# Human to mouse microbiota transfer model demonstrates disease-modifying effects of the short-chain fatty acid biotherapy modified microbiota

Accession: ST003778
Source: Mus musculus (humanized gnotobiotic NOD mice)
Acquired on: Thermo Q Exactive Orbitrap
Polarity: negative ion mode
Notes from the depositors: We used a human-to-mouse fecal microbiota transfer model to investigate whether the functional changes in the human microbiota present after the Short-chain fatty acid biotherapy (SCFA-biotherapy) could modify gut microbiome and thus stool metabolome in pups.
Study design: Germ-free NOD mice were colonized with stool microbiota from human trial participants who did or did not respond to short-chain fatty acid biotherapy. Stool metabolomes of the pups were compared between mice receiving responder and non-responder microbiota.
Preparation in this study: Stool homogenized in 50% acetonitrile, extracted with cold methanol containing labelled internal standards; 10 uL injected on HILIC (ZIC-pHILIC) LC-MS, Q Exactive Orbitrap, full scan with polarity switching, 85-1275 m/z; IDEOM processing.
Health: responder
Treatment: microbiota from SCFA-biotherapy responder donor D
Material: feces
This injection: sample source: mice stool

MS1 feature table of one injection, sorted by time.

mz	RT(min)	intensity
358.0891	17.88	6.9e5
276.0726	17.88	3.5e5
387.1172	17.88	3.0e5
455.2086	17.90	4.7e5
305.1468	17.90	3.9e5
219.0984	17.90	3.6e5
379.0927	17.90	3.4e5
237.0404	17.93	3.1e5
369.0672	17.94	9.3e5
289.0680	17.94	5.5e5
325.0715	17.94	4.5e5
386.0840	17.96	3.4e5
178.9655	17.99	1.1e6
152.9862	17.99	7.7e5
349.1614	18.01	2.9e5
274.0568	18.02	1.9e6
249.0042	18.04	2.9e5
514.3244	18.08	1.1e6
231.0509	18.08	3.1e5
199.9692	18.12	3.0e5
225.0074	18.15	7.5e5
243.0179	18.18	1.6e6
339.0867	18.21	4.9e5
359.1245	18.23	1.2e6
96.9600	18.23	1.1e6
381.1082	18.23	7.0e5
232.0459	18.26	3.0e5
244.1665	18.32	8.4e5
318.0945	18.34	3.3e5
168.9811	18.38	1.3e6
357.1394	18.40	5.4e5
241.0023	18.41	5.6e5
344.0735	18.41	2.9e5
262.0566	18.45	9.7e5
244.0461	18.45	8.1e5
189.0403	18.45	4.8e5
297.0643	18.48	3.2e5
205.0351	18.62	1.1e6
269.0408	18.65	3.3e5
281.0305	18.66	1.6e6
173.0090	18.66	1.4e6
337.0775	18.66	5.8e5
268.0460	18.66	5.1e5
232.0458	18.66	3.0e5
279.0178	18.68	1.6e6
358.0892	18.68	5.5e5
129.0192	18.68	4.5e5
424.1504	18.68	3.1e5
188.0562	18.68	3.0e5
220.9760	18.69	8.3e5
182.9967	18.71	1.4e6
301.0232	18.71	1.2e6
390.1151	18.71	8.1e5
260.0409	18.71	5.9e5
111.0086	18.71	3.9e5
198.9916	18.73	8.4e5
222.9916	18.73	4.5e5
88.9879	18.74	1.5e6
285.0282	18.74	6.7e5
157.0140	18.74	3.5e5
175.0246	18.76	2.9e6
208.9759	18.76	4.4e5
152.9175	18.77	9.8e5
98.9558	18.77	8.5e5
196.9233	18.77	4.8e5
342.0133	18.77	3.0e5
136.9399	18.77	3.0e5
337.0232	18.77	2.9e5
180.9423	18.77	2.9e5
118.9419	18.79	2.6e6
216.9091	18.79	1.2e6
376.0993	18.79	1.0e6
549.2959	18.79	4.9e5
234.9916	18.79	4.5e5
174.9372	18.79	4.3e5
147.0298	18.79	3.0e5
88.9879	18.82	1.3e6
355.0337	18.82	9.0e5
96.9695	18.82	7.2e5
158.9344	18.82	4.9e5
253.0021	18.82	4.4e5
287.0522	18.86	3.4e5
264.0182	18.88	5.9e5
255.0179	18.90	3.6e5
248.0411	18.91	3.5e5
138.9706	18.99	9.8e5
349.1614	19.08	9.3e5
344.0734	19.12	3.6e5
317.0512	19.13	9.0e5
259.0128	19.16	4.5e5
381.1082	19.21	6.3e5
210.9917	19.24	1.2e6
295.0490	19.33	4.0e5
261.0073	19.37	6.7e5
254.0128	19.46	1.0e6
168.9811	19.60	1.2e6
197.0090	19.60	3.6e5
302.0516	19.70	1.2e6
96.9696	19.77	6.6e5
96.9600	19.81	1.7e6
353.2191	19.81	3.5e5
237.0073	19.82	2.9e5
298.0237	19.85	4.7e5
96.9600	19.93	1.5e6
514.3242	19.96	1.6e6
488.3084	19.96	3.8e5
313.1556	19.99	3.0e5
288.0359	20.10	3.3e5
740.4932	20.12	5.2e5
96.9599	20.13	1.5e6
96.9696	20.17	6.5e5
451.0217	20.17	5.6e5
225.0073	20.18	3.2e5
487.3051	20.24	1.3e6
489.3025	20.24	4.7e5
239.1013	20.26	5.6e5
307.1371	20.27	3.2e5
309.1558	20.29	3.8e5
145.0977	20.30	8.4e5
96.9696	20.30	6.2e5
217.1191	20.30	3.4e5
261.0072	20.32	2.7e6
713.4730	20.32	4.4e5
338.1720	20.34	3.2e5
329.1338	20.35	3.9e5
334.0349	20.51	3.8e5
96.9600	20.55	1.3e6
397.1028	20.55	2.9e5
197.0090	20.74	1.8e6
399.2362	20.74	9.2e5
96.9696	20.79	5.6e5
245.0123	20.82	1.3e6
241.0022	20.82	3.4e5
355.2096	20.84	1.0e6
201.1355	20.85	3.4e5
344.1822	20.85	3.3e5
429.2466	20.90	4.2e5
351.2034	20.95	6.5e5
381.2130	20.98	4.8e5
96.9696	20.99	5.8e5
326.1718	20.99	5.0e5
467.2234	21.04	3.5e5
96.9599	21.06	1.2e6
398.1927	21.06	5.9e5
427.2304	21.06	4.8e5
247.1297	21.09	3.5e5
96.9696	21.10	5.8e5
416.2034	21.12	3.2e5
187.1085	21.12	3.1e5
451.0218	21.13	3.4e5
225.0073	21.13	3.3e5
96.9600	21.18	1.1e6
251.1012	21.18	3.7e5
229.1191	21.18	3.3e5
161.0930	21.29	1.1e6
330.1669	21.31	3.3e5
432.1981	21.32	1.9e6
342.1666	21.32	1.2e6
96.9696	21.32	5.5e5
237.1243	21.39	4.0e5
131.0824	21.43	6.0e5
244.1665	21.43	3.0e5
287.1360	21.50	4.2e5
227.1148	21.54	4.3e5
339.1291	21.56	4.1e5
134.8946	21.67	3.3e5
194.9056	21.78	4.0e5
116.9285	21.80	1.0e6
183.1249	22.15	4.6e5
185.0905	22.19	4.0e5
219.0661	22.22	6.6e5
172.9577	22.27	5.4e5
330.9798	22.69	6.3e5
164.9862	22.69	4.1e5
270.9587	22.75	3.0e5
229.0617	23.43	3.2e5
131.0825	23.46	6.7e5
183.1125	23.51	4.6e5
195.0861	23.53	4.1e5
148.9617	25.87	3.4e5
256.8902	25.93	4.2e5
190.9186	26.03	3.7e5
134.9611	26.17	5.2e5
164.9393	26.45	3.7e5
156.9430	26.64	1.7e6
222.9147	26.90	6.3e5
146.9658	27.07	1.4e6
167.9315	27.07	7.8e5
293.1756	27.12	2.5e6
96.9696	27.12	2.0e6
98.9667	27.12	8.2e5
208.9343	27.14	1.2e6
236.1051	27.14	6.6e5
313.9306	27.14	5.7e5
210.9312	27.14	5.6e5
235.9533	27.15	1.8e6
166.9835	27.15	5.1e5
286.9116	27.15	3.9e5
111.0198	27.15	3.7e5
232.9244	27.15	3.5e5
256.9191	27.17	2.7e6
258.9160	27.17	1.0e6
334.8964	27.17	9.6e5
154.9471	27.17	5.9e5
98.0246	27.17	5.8e5
113.0355	27.17	5.3e5
121.0294	27.17	3.9e5
99.0198	27.17	3.7e5
137.0355	27.17	3.7e5
172.9577	27.18	1.7e6
95.9800	27.18	1.5e6
96.9773	27.18	1.0e6
254.8817	27.18	7.4e5
252.8839	27.18	6.8e5
134.9729	27.18	3.4e5
276.9314	27.20	3.6e5
122.0359	27.21	8.8e5
125.0355	27.21	5.5e5
127.0511	27.21	3.3e5
152.0464	27.21	3.0e5
109.0405	27.23	1.3e6
136.0515	27.23	8.4e5
107.0249	27.23	6.0e5
148.0515	27.23	5.3e5
97.0405	27.23	4.9e5
108.0202	27.23	4.8e5
134.0359	27.23	4.6e5
95.0249	27.23	4.3e5
92.0252	27.23	4.3e5
91.0300	27.23	4.3e5
140.0464	27.23	4.2e5
99.0198	27.23	4.1e5
110.0358	27.23	3.6e5
121.0406	27.23	3.5e5
111.0562	27.23	3.1e5
199.1701	27.29	1.9e6
92.0253	27.29	3.8e5
132.0565	27.31	3.9e5
198.9542	27.31	3.1e5
106.0409	27.32	2.7e6
124.0514	27.32	3.9e5
163.0623	27.32	3.6e5
145.0516	27.32	3.1e5
120.0566	27.32	3.0e5
150.0671	27.32	2.9e5
94.9927	27.34	4.7e5
116.9284	27.34	3.8e5
107.0361	27.37	3.7e5
307.0038	27.40	4.9e5
533.2523	27.40	3.8e5
531.2545	27.41	3.7e5
204.3333	27.43	1.3e6
246.1496	27.43	3.4e5
292.1916	27.45	1.1e6
220.1466	27.45	5.3e5
236.1263	27.45	3.7e5
96.9598	27.45	3.4e5
221.1545	27.46	2.1e6
235.1701	27.46	1.0e6
276.1967	27.46	4.0e5
160.0766	27.46	3.5e5
490.3057	27.46	3.2e5
138.0195	27.48	2.9e5
253.5114	27.49	6.1e5
495.3224	27.49	4.4e5
261.1370	27.49	3.9e5
172.9874	27.49	3.3e5
235.1212	27.51	2.1e6
473.3103	27.51	6.5e5
250.1445	27.51	6.1e5
381.2027	27.51	5.3e5
233.1544	27.51	4.4e5
157.1231	27.51	3.5e5
699.4770	27.51	3.0e5
516.3300	27.52	5.8e5
288.1562	27.52	4.6e5
103.0399	27.52	3.5e5
253.0098	27.54	2.7e6
713.4731	27.54	4.5e5
507.0263	27.54	3.7e5
224.3403	27.54	3.0e5
265.1475	27.55	8.6e5
162.3288	27.55	5.3e5
489.3026	27.58	1.2e6
205.1595	27.58	1.2e6
237.1240	27.58	7.6e5
94.9927	27.58	4.0e5
94.9928	27.64	3.0e5
106.0409	27.83	1.0e6
536.2913	28.14	4.0e5
535.2883	28.18	1.4e6
537.2870	28.18	5.7e5
106.0409	28.20	9.9e5
761.4767	28.22	3.9e5
515.3275	28.28	3.0e6
253.5114	28.40	3.4e5
204.3333	28.43	6.6e5
253.0098	28.46	1.8e6
150.0017	28.63	1.3e6
167.9315	28.84	3.1e5
106.0409	29.09	2.8e6
109.0405	29.09	5.2e5
107.0361	29.09	3.2e5
136.0515	29.09	2.9e5
146.9658	29.22	1.5e6
106.0409	29.56	1.4e6
106.0409	29.98	2.2e6
109.0406	29.98	4.1e5
107.0361	29.98	4.1e5
106.0409	30.99	1.3e6
